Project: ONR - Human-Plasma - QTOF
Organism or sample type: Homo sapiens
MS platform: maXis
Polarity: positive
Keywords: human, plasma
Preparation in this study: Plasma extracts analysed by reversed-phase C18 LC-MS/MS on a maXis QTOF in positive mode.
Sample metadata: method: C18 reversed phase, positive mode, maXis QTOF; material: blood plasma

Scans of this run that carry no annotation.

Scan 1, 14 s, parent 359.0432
M/Z | Relative intensity
132.003 | 238
146.018 | 145
199.990 | 397
204.024 | 297
255.033 | 239
257.048 | 196
269.048 | 999
270.051 | 111
301.038 | 418
359.043 | 702

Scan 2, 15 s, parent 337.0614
M/Z | Relative intensity
132.004 | 562
146.019 | 361
175.047 | 211
178.009 | 234
203.077 | 358
204.025 | 663
233.050 | 167
261.046 | 165
279.056 | 594
337.061 | 999

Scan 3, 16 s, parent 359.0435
M/Z | Relative intensity
132.004 | 259
146.019 | 116
199.991 | 348
204.025 | 300
243.032 | 112
255.033 | 187
257.050 | 229
269.048 | 999
301.038 | 415
359.043 | 608

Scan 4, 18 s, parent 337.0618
M/Z | Relative intensity
132.003 | 509
146.018 | 569
175.045 | 200
178.008 | 304
203.077 | 368
204.024 | 848
233.052 | 219
261.046 | 125
279.057 | 853
337.061 | 999

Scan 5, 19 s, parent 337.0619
M/Z | Relative intensity
132.003 | 194
141.040 | 138
146.020 | 109
169.036 | 999
170.038 | 88
175.046 | 93
203.075 | 112
204.024 | 192
279.057 | 289
337.061 | 342

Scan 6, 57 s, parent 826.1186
M/Z | Relative intensity
188.071 | 341
189.073 | 48
205.097 | 145
622.028 | 999
623.033 | 112

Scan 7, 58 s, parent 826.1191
M/Z | Relative intensity
188.071 | 328
189.074 | 55
205.098 | 107
622.029 | 999
623.032 | 145

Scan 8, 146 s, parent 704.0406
M/Z | Relative intensity
582.020 | 48
644.010 | 999
645.020 | 125

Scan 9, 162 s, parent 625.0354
M/Z | Relative intensity
477.990 | 42
540.005 | 111
622.028 | 999
623.032 | 188

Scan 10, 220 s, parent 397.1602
M/Z | Relative intensity
115.959 | 46
361.182 | 58
397.160 | 999

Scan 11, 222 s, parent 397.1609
M/Z | Relative intensity
149.011 | 41
361.183 | 137
397.161 | 999

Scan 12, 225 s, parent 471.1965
M/Z | Relative intensity
108.043 | 28
156.075 | 44
299.135 | 19
317.104 | 17
353.096 | 20
435.217 | 94
471.196 | 999

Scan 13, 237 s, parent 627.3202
M/Z | Relative intensity
393.966 | 48
539.997 | 45
542.009 | 107
543.007 | 54
622.026 | 47
623.029 | 58
624.031 | 999
625.043 | 149
627.320 | 247

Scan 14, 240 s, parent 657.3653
M/Z | Relative intensity
291.027 | 48
657.367 | 999

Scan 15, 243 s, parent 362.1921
M/Z | Relative intensity
89.059 | 415
362.196 | 999

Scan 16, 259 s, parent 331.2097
M/Z | Relative intensity
227.083 | 68
227.116 | 164
240.096 | 141
241.101 | 55
255.113 | 557
256.114 | 57
268.096 | 136
285.124 | 88
329.191 | 91
331.209 | 999

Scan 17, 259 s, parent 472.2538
M/Z | Relative intensity
89.060 | 37
293.094 | 26
469.205 | 27
469.244 | 98
469.749 | 51
472.257 | 999

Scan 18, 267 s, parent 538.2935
M/Z | Relative intensity
133.088 | 23
219.078 | 27
255.111 | 34
264.057 | 22
535.287 | 56
535.792 | 27
536.279 | 27
538.296 | 999

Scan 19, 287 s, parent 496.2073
M/Z | Relative intensity
242.110 | 115
243.114 | 457
244.119 | 109
255.110 | 354
284.115 | 123
285.124 | 999
286.127 | 230
301.120 | 299
302.127 | 87
303.131 | 193

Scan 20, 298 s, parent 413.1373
M/Z | Relative intensity
142.938 | 999
144.932 | 47
145.100 | 94
171.118 | 56
183.119 | 42
197.133 | 123
211.149 | 40
213.163 | 224
253.196 | 109
254.200 | 46

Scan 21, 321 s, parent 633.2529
M/Z | Relative intensity
299.139 | 999
300.142 | 228
301.112 | 49
317.115 | 46
327.133 | 77
411.152 | 64
427.151 | 156
428.160 | 60
429.164 | 212
430.165 | 75

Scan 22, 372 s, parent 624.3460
M/Z | Relative intensity
255.211 | 155
540.006 | 113
622.028 | 999

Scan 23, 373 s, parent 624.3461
M/Z | Relative intensity
255.211 | 109
477.989 | 48
540.006 | 123
622.028 | 999

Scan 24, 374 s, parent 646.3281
M/Z | Relative intensity
199.021 | 51
313.155 | 44
451.283 | 166
469.293 | 999
470.297 | 261
471.304 | 70
644.011 | 44
646.327 | 138

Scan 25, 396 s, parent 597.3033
M/Z | Relative intensity
95.086 | 64
109.104 | 44
133.103 | 43
155.009 | 125
229.111 | 77
247.122 | 56
261.038 | 72
263.237 | 71
337.275 | 999
338.277 | 293

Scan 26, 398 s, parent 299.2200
M/Z | Relative intensity
81.071 | 43
84.962 | 39
158.928 | 49
185.091 | 40
211.102 | 103
229.111 | 70
247.122 | 95
265.134 | 107
281.054 | 51
299.220 | 999

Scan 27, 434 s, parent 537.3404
M/Z | Relative intensity
481.211 | 50
499.298 | 61
537.339 | 999

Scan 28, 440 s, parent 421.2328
M/Z | Relative intensity
146.982 | 365
203.044 | 155
221.056 | 140
223.064 | 52
285.117 | 68
321.144 | 538
322.148 | 124
419.181 | 999
421.232 | 836

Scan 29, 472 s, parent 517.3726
M/Z | Relative intensity
95.087 | 30
135.081 | 31
164.933 | 34
343.220 | 169
345.232 | 40
405.296 | 33
517.371 | 999

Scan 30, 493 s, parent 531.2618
M/Z | Relative intensity
181.082 | 12
197.078 | 7
267.120 | 9
319.108 | 12
361.232 | 99
362.239 | 12
375.172 | 24
529.287 | 8
529.351 | 15
531.261 | 999

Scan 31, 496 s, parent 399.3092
M/Z | Relative intensity
95.086 | 50
311.295 | 832
312.298 | 144
399.308 | 999

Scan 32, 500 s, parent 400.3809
M/Z | Relative intensity
83.089 | 55
109.101 | 52
283.264 | 72
311.296 | 999
312.298 | 330
343.223 | 542
344.224 | 55
400.378 | 160

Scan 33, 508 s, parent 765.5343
M/Z | Relative intensity
765.397 | 16
765.535 | 999

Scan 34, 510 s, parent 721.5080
M/Z | Relative intensity
299.139 | 21
721.509 | 999

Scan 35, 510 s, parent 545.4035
M/Z | Relative intensity
345.204 | 29
507.301 | 35
511.346 | 33
543.411 | 50
545.405 | 999

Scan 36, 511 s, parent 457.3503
M/Z | Relative intensity
107.087 | 14
135.119 | 14
181.083 | 14
343.224 | 114
344.232 | 20
345.243 | 23
398.262 | 26
457.350 | 999

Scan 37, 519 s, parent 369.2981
M/Z | Relative intensity
368.425 | 189
369.298 | 999
369.424 | 85

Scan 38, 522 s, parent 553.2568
M/Z | Relative intensity
419.179 | 47
550.632 | 999
551.633 | 490
553.256 | 969

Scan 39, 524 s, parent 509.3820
M/Z | Relative intensity
80.948 | 50
163.074 | 85
181.053 | 66
256.268 | 77
283.270 | 50
339.251 | 652
340.252 | 116
343.219 | 72
507.367 | 111
509.381 | 999

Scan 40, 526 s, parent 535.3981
M/Z | Relative intensity
111.045 | 76
147.117 | 42
163.147 | 42
219.137 | 87
283.188 | 89
339.250 | 999
340.254 | 184
533.377 | 130
535.401 | 229

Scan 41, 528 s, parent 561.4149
M/Z | Relative intensity
337.238 | 95
559.398 | 195
561.413 | 999

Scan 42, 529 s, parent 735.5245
M/Z | Relative intensity
137.057 | 20
223.095 | 19
501.291 | 19
735.522 | 999

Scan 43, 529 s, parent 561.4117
M/Z | Relative intensity
197.080 | 41
237.112 | 37
337.227 | 50
339.249 | 122
448.286 | 57
558.373 | 43
559.406 | 229
561.413 | 999

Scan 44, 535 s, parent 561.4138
M/Z | Relative intensity
281.170 | 9
301.210 | 13
302.217 | 11
337.236 | 29
339.252 | 14
543.401 | 32
544.405 | 9
559.418 | 210
561.413 | 999

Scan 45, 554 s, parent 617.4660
M/Z | Relative intensity
393.970 | 190
413.976 | 151
415.976 | 146
455.987 | 174
475.999 | 172
477.990 | 434
540.006 | 953
558.016 | 353
615.456 | 300
617.465 | 999

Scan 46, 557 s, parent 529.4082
M/Z | Relative intensity
123.040 | 42
181.084 | 62
184.889 | 42
193.085 | 30
196.867 | 30
339.139 | 33
449.346 | 41
493.329 | 94
495.339 | 63
529.408 | 999

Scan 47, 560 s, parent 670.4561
M/Z | Relative intensity
123.041 | 51
177.092 | 41
197.082 | 41
283.264 | 60
311.296 | 198
312.300 | 110
637.441 | 69
666.637 | 46
668.626 | 45
670.460 | 999

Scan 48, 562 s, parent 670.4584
M/Z | Relative intensity
123.042 | 49
283.260 | 49
284.264 | 53
311.296 | 170
359.216 | 47
635.431 | 70
668.622 | 54
670.457 | 999

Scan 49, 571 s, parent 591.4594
M/Z | Relative intensity
123.043 | 59
181.085 | 59
307.260 | 536
308.264 | 110
309.201 | 85
311.220 | 146
339.251 | 830
340.255 | 170
589.446 | 277
591.460 | 999

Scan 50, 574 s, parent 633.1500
M/Z | Relative intensity
223.063 | 40
224.067 | 34
225.045 | 38
287.010 | 38
355.067 | 51
356.071 | 43
357.065 | 105
358.068 | 35
361.022 | 36
633.151 | 999

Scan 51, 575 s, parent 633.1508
M/Z | Relative intensity
123.043 | 45
209.076 | 35
223.064 | 59
299.072 | 39
301.062 | 36
355.069 | 54
356.076 | 68
357.070 | 135
631.450 | 54
633.153 | 999

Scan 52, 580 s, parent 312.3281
M/Z | Relative intensity
97.102 | 22
102.092 | 65
179.071 | 21
181.082 | 26
214.219 | 25
310.304 | 21
312.326 | 999

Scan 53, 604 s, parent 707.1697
M/Z | Relative intensity
223.065 | 61
225.058 | 35
299.063 | 38
341.019 | 33
355.071 | 77
356.070 | 67
357.071 | 136
361.027 | 72
431.090 | 34
707.170 | 999

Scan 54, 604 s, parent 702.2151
M/Z | Relative intensity
223.065 | 378
281.050 | 190
285.011 | 226
299.064 | 380
341.020 | 205
355.070 | 999
356.071 | 290
359.027 | 264
371.100 | 192
429.091 | 184

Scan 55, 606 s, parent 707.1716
M/Z | Relative intensity
256.819 | 47
281.053 | 49
301.055 | 46
341.020 | 59
355.073 | 51
356.063 | 44
357.065 | 86
361.031 | 65
431.084 | 46
707.169 | 999

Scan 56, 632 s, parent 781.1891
M/Z | Relative intensity
223.062 | 42
299.063 | 33
300.063 | 39
355.069 | 88
356.071 | 66
357.071 | 114
359.032 | 35
361.028 | 45
371.100 | 49
781.190 | 999

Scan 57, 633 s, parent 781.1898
M/Z | Relative intensity
299.063 | 66
301.064 | 54
355.071 | 149
356.072 | 97
357.068 | 96
359.034 | 39
361.032 | 43
371.103 | 45
373.100 | 45
781.190 | 999

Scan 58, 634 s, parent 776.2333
M/Z | Relative intensity
223.063 | 246
281.053 | 182
299.062 | 364
355.071 | 999
356.070 | 265
357.068 | 185
359.032 | 400
371.099 | 227
372.103 | 200
429.090 | 273

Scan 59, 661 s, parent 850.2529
M/Z | Relative intensity
223.068 | 218
281.054 | 214
299.064 | 269
341.017 | 154
355.071 | 999
356.073 | 290
357.068 | 236
359.028 | 317
371.102 | 301
429.089 | 272

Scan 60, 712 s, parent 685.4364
M/Z | Relative intensity
685.436 | 999

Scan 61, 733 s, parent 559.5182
M/Z | Relative intensity
123.043 | 80
132.987 | 38
181.084 | 38
197.082 | 42
209.081 | 43
237.106 | 36
255.122 | 41
267.123 | 34
295.148 | 35
559.517 | 999

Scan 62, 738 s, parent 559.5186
M/Z | Relative intensity
123.041 | 79
177.089 | 49
181.082 | 61
195.100 | 44
197.078 | 45
223.093 | 41
237.110 | 91
267.123 | 59
271.116 | 49
559.519 | 999

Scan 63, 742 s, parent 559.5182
M/Z | Relative intensity
123.043 | 92
158.963 | 43
179.067 | 42
181.084 | 85
183.065 | 72
197.078 | 42
255.123 | 56
283.113 | 51
557.296 | 41
559.518 | 999

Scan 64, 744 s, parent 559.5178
M/Z | Relative intensity
123.042 | 82
137.057 | 44
181.082 | 94
195.098 | 53
197.078 | 54
255.117 | 49
271.117 | 56
557.276 | 55
557.487 | 44
559.518 | 999

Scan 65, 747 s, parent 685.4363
M/Z | Relative intensity
115.964 | 83
123.041 | 149
181.082 | 81
197.082 | 119
209.078 | 142
211.097 | 84
295.148 | 79
311.143 | 81
683.435 | 186
685.431 | 999

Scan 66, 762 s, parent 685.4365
M/Z | Relative intensity
132.989 | 158
181.084 | 189
193.084 | 117
209.078 | 172
223.092 | 107
367.179 | 78
381.150 | 83
683.366 | 102
683.434 | 136
685.436 | 999

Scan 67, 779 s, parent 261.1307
M/Z | Relative intensity
179.108 | 30
189.094 | 45
206.118 | 34
259.121 | 32
261.131 | 999

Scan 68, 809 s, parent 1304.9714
M/Z | Relative intensity
683.955 | 322
684.954 | 73
685.947 | 168
701.960 | 999
702.966 | 181
703.958 | 423
704.966 | 61
711.962 | 156
713.956 | 148
1304.973 | 214
